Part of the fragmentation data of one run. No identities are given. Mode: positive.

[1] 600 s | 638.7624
strong (>30%): 638.7559
medium (5-30%): 175.1317 117.0892 447.2894 389.2451 505.3297
weak (<5%): 233.1726 453.2900 621.4130 157.1224 115.0742 313.1972 347.1990 371.2332

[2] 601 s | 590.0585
strong (>30%): 590.0581
medium (5-30%): 563.3696 389.2431 447.2900 505.3300 313.1935 467.3068
weak (<5%): 564.3661 175.1324 117.0900 116.0781 255.1542 503.3199 108.0840

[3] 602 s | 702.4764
strong (>30%): 702.4731
medium (5-30%): 117.0918
weak (<5%): 233.1778 115.0742 447.2943 505.3365 419.2613 563.3741 461.2880 477.3052 389.2560 388.2441 449.2713 439.2817

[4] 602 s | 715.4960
strong (>30%): 447.2948 117.0912 505.3348 712.4683 621.4237 389.2529 175.1336 712.1355 99.0807 313.1991 375.2386 115.0760 653.4104 679.4619

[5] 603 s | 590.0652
strong (>30%): 590.0665
medium (5-30%): 389.2541 447.2921 505.3302 117.0897 331.2077 197.1152 371.2415
weak (<5%): 99.0782 487.3320 313.1938 371.7448 496.8234 255.1573

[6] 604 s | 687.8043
strong (>30%): 687.7976
medium (5-30%): 175.1328 117.0910 157.1224
weak (<5%): 233.1749 389.2529 447.2933 419.2644 108.0852 449.2759 133.0876 621.4268 477.3020 395.2474

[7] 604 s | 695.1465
strong (>30%): 117.0912 447.2924 377.2133 432.2704 115.0757 490.3130 374.2326 389.2546 505.3341 548.3546 175.1339 433.2779 133.0850 435.2589

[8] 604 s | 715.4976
strong (>30%): 447.2943 389.2505 711.8090 175.1323 454.2826 621.4171 679.4652 563.3797 712.4705 117.0908 115.0748 505.3349 177.1118 425.2631

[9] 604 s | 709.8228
strong (>30%): 389.2484 447.2947 117.0911 396.2430 425.7653 175.1357 679.4714 505.3317 363.1972 541.3438 115.0745 570.3725 512.8292 173.0984

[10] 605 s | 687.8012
strong (>30%): 687.7972
medium (5-30%): 175.1336 117.0914
weak (<5%): 108.0861 505.3332 447.2932 157.1228 331.2084 115.0771 391.2301 233.1753 679.4604 468.2989 389.2500

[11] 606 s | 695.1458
strong (>30%): 447.2928 389.2514 117.0918 409.2660 377.2146 175.1317 519.3340 563.3774 374.2296 461.2906 233.1763 403.2508 435.2552 621.4161

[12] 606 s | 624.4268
strong (>30%): 622.0311 624.4240
medium (5-30%): 540.0066 558.0190 477.9904
weak (<5%): 475.9945

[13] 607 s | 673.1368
strong (>30%): 673.1309
medium (5-30%): 389.2573 117.0926 447.3009 108.0863 115.0772 175.1350 157.1243
weak (<5%): 621.4305 563.3854 417.2688 637.4194 99.0809 233.1788

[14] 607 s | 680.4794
strong (>30%): 505.3409 497.3284 117.0924 409.2715 175.1355 439.2850 468.8072 410.2633 389.2564 447.3009 381.2421 410.7661 115.0776 405.2505

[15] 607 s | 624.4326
strong (>30%): 622.0389 624.4319
medium (5-30%): 540.0153 477.9962 393.9759
weak (<5%): 476.0009 558.0253 455.9964

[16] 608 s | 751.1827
strong (>30%): 751.1821
weak (<5%): 117.0916 89.0600 115.0762 737.5211 87.0446 389.2542 157.1272 371.2439 177.1158 99.0815 410.2608 505.3426 133.0874

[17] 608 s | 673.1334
strong (>30%): 673.1312
weak (<5%): 117.0917 447.3010 389.2574 505.3405 108.0869 233.1784 621.4244 563.3806 157.1258 417.2701 87.0454 380.2511 405.2526

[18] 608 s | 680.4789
strong (>30%): 447.3006 389.2548 439.2845 175.1352 468.2995 391.2376 381.2409 438.2953 380.2498 555.3728 157.1249 497.8283 409.2717 505.3437

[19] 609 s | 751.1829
strong (>30%): 751.1815
weak (<5%): 175.1348 133.0881 115.0751 563.3680 177.1165 233.1779 87.0468 418.2669 432.2745 460.8057 99.0803 447.2942 380.2495

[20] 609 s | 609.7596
strong (>30%): 609.7563
medium (5-30%): 505.3402 389.2560 563.3871 117.0920 447.2989 108.0856
weak (<5%): 233.1773 438.2979 331.2099 115.0765 433.2878 409.2769 506.3474

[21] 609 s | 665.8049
strong (>30%): 447.2995 117.0920 388.2484 417.2714 389.2551 186.1260 438.2941 533.3574 405.2512 463.2954 504.3316 579.3796 621.4277 563.3929

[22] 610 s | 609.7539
strong (>30%): 609.7523
medium (5-30%): 389.2543 447.2957 175.1357 117.0918 438.2902 331.2088
weak (<5%): 313.1985 505.3389 563.3827 467.3136 351.2273 390.2598 496.3391

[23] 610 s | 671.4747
strong (>30%): 117.0922 447.2964 389.2537 446.2912 505.3377 621.4268 409.7727 115.0756 563.3816 388.2495 409.2702 347.2080 390.2577 405.2515

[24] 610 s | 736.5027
strong (>30%): 736.5012
medium (5-30%): 117.0920
weak (<5%): 115.0756 389.2534 99.0805 175.1365 461.2978 565.3561 507.3191 439.2838 157.1249 681.4411 438.2900 687.7971

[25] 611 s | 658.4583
strong (>30%): 658.4515
medium (5-30%): 505.3396 117.0913
weak (<5%): 157.1242 419.2683 115.0761 621.4233 477.3051 389.2577 405.2510 535.3506 361.2231 108.0879 482.3164

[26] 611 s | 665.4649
strong (>30%): 417.2683 475.3081 463.2940 117.0919 447.2964 446.2888 405.2504 388.2480 351.2290 175.1345 389.2538 438.2910 380.2499 409.2717

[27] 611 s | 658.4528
strong (>30%): 658.4495
medium (5-30%): 117.0923 447.2969 389.2529
weak (<5%): 395.2555 108.0870 651.4376 505.3345 419.2646 563.3815 424.2740 175.1340 313.1997 361.2241

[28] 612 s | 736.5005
strong (>30%): 736.4991
weak (<5%): 117.0922 505.3409 447.2939 175.1355 541.3481 157.1213 115.0761 99.0801 389.2531 108.0867 186.1266 432.7720 373.2310

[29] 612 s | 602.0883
strong (>30%): 389.2540 409.2672 447.2956 467.3118 438.2900 505.3382 525.3506 563.3804 496.3281 409.7667 380.2495 371.2446 117.0927 351.2262

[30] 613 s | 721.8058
strong (>30%): 721.8039
weak (<5%): 99.0778 175.1293 447.2816 157.1185 435.2477 389.2341 117.0882 563.3613 133.0815 653.3959 377.2047 482.3022 607.3841

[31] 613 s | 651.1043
strong (>30%): 447.2833 419.2514 117.0870 361.2125 389.2444 511.3199 424.2641 505.3253 438.2761 535.3392 395.2423 425.2656 366.2202 424.7619

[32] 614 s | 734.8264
strong (>30%): 117.0890 447.2820 425.2552 505.3282 389.2449 679.4479 313.1920 115.0733 454.2729 731.8030 173.0930 711.4355 331.2051 396.2337

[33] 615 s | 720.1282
strong (>30%): 117.0845 563.3456 115.0701 175.1233 389.2330 621.3855 447.2694 461.2681 377.1932 505.3117 548.3257 233.1623 609.3490 403.2273

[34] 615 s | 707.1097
strong (>30%): 707.1068
medium (5-30%): 117.0847
weak (<5%): 395.2274 175.1236 108.0792 447.2694 453.2702 505.3091 115.0690 389.2314 679.4240 391.2098 584.3475 373.2184

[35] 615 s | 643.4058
strong (>30%): 643.4009
medium (5-30%): 505.3026 389.2308 621.3812
weak (<5%): 117.0849 460.2700 375.2149 186.1147 108.0804 429.2623 371.2216 447.2675 115.0681 157.1152

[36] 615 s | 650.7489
strong (>30%): 453.2661 438.2628 447.2704 380.2249 424.2482 482.2875 477.2774 361.2012 409.2476 395.2291 233.1622 505.3105 366.2113 467.2816

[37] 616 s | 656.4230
strong (>30%): 389.2286 438.2610 447.2710 563.3546 419.2393 621.3864 593.3548 482.2873 108.0794 448.2704 395.2243 651.3902 438.7647 453.2714

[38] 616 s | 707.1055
strong (>30%): 707.1045
weak (<5%): 117.0848 447.2660 621.3825 505.3082 417.2414 175.1229 233.1620 497.2972 115.0701 563.3447 409.2408 679.4188 389.2281

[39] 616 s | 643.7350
strong (>30%): 643.7331
weak (<5%): 447.2677 505.3094 433.2555 491.2901 489.2897 563.3468 375.2114 389.2321 460.7699 460.2702 621.3873 175.1232 431.2549

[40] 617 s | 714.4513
strong (>30%): 377.1938 403.2268 157.1128 461.2659 389.2281 447.2670 435.2327 186.1126 117.0845 429.2581 175.1235 432.7472 409.2392 319.1562

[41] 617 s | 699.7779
strong (>30%): 468.2697 389.2279 117.0848 505.3019 175.1237 497.2912 381.2126 410.2309 409.2440 333.1691 447.2666 449.2454 391.2081 563.3445

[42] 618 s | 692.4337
strong (>30%): 692.4293
medium (5-30%): 117.0842 447.2692
weak (<5%): 175.1239 505.3043 446.2623 679.4222 99.0736 347.1866 108.0780 233.1622 533.3199 562.3417 331.1914

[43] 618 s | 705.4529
strong (>30%): 117.0850 447.2689 409.2434 496.2988 505.3056 621.3845 389.2314 410.2354 233.1610 679.4244 563.3439 175.1225 565.3256 381.2182

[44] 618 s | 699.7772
strong (>30%): 117.0839 505.3053 177.1030 389.2278 439.2586 468.2727 381.2140 447.2668 526.3111 497.2925 410.7331 391.2085 410.2335 233.1617

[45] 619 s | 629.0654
strong (>30%): 629.0598
medium (5-30%): 117.0854 447.2661 438.2622 621.3848 389.2278 233.1613 505.3084 563.3490 108.0797 409.2418
weak (<5%): 115.0682 313.1804 409.7481

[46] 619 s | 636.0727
strong (>30%): 431.2573 460.2733 375.2121 389.2274 467.2877 489.2945 491.2975 351.2051 402.2366 380.7255 433.2512 331.1894 117.0832 496.8101

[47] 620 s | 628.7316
strong (>30%): 628.7287
medium (5-30%): 447.2689 389.2308 505.3101 621.3851
weak (<5%): 563.3494 438.2718 313.1808 108.0796 622.3932 175.1225 351.2040 117.0847 331.1931

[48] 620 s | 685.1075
strong (>30%): 438.2642 389.2333 475.2804 117.0844 417.2417 133.0797 467.2792 504.3014 563.3488 446.2657 388.2228 175.1241 447.2707 419.2430

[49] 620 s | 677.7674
strong (>30%): 677.7574
medium (5-30%): 108.0800 117.0857 175.1243 389.2346 233.1623 447.2729
weak (<5%): 380.2256 157.1142 505.3070 395.2276 115.0697 563.3534 361.2037

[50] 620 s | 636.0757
strong (>30%): 375.2172 389.2320 117.0843 380.2316 409.2479 402.2406 175.1226 447.2693 433.2583 489.2942 547.3383 467.2878 505.3105 438.7711

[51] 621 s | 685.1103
strong (>30%): 447.2731 389.2320 417.2475 351.2104 331.1979 175.1252 446.2646 380.2297 563.3495 467.2845 475.2887 117.0864 233.1646 562.3436

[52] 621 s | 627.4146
strong (>30%): 447.2732 389.2332 505.3152 117.0863 621.3912 467.2905 438.2689 563.3531 409.2501 622.3986 380.2289 197.1082 448.2760 175.1259

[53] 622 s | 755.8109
strong (>30%): 755.8096
medium (5-30%): 99.0744
weak (<5%): 175.1255 621.3945 371.2209 177.1102 497.2979 707.1079 468.2766 391.2118 117.0847 475.2827 389.2308 677.4361

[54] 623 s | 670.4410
strong (>30%): 117.0862 447.2770 395.2358 424.2568 361.2066 409.2507 467.2894 563.3600 453.2769 540.3335 157.1149 477.2847 482.2976 351.2116

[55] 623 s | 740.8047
strong (>30%): 740.8053
medium (5-30%): 117.0874
weak (<5%): 395.2350 359.2055 175.1264 417.2547 692.4377 695.4330 461.2626 419.2505 621.3937 692.1146 459.2744 99.0756

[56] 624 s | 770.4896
strong (>30%): 770.4896
medium (5-30%): 476.2742 389.2303 447.2751 360.2003
weak (<5%): 418.2390 621.3962 409.2523 166.0849 313.1851 692.4439 117.0854 395.2379 380.2395

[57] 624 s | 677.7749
strong (>30%): 677.7741
weak (<5%): 424.2596 447.2851 563.3568 467.2921 505.3186 621.4033 389.2404 651.4121 419.2496 117.0878 361.2120 482.3000 477.2966

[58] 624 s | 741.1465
strong (>30%): 741.1452
weak (<5%): 389.2397 108.0820 439.2658 313.1951 447.2790 739.4719 725.4453 115.0714 117.0863 438.2718 679.4442 87.0416 433.2635

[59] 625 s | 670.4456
strong (>30%): 395.2398 419.2484 447.2776 535.3262 438.2749 424.2602 453.2773 409.2536 117.0884 482.2990 361.2099 482.8023 477.2898 467.8028

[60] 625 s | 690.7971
strong (>30%): 446.2703 447.2791 563.3599 505.3217 389.2420 417.2508 405.2340 687.4402 388.2352 351.2141 504.3118 380.2325 679.4413 409.2575

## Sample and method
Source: Mus musculus
Mass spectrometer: maXis
This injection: material: feces; method: C18 reverse phase, positive ESI LC-MS/MS; treatment: drinking water only (control); time: day after treatment: d11; treatment stage: Post-treatment
Keywords: Metabolomics
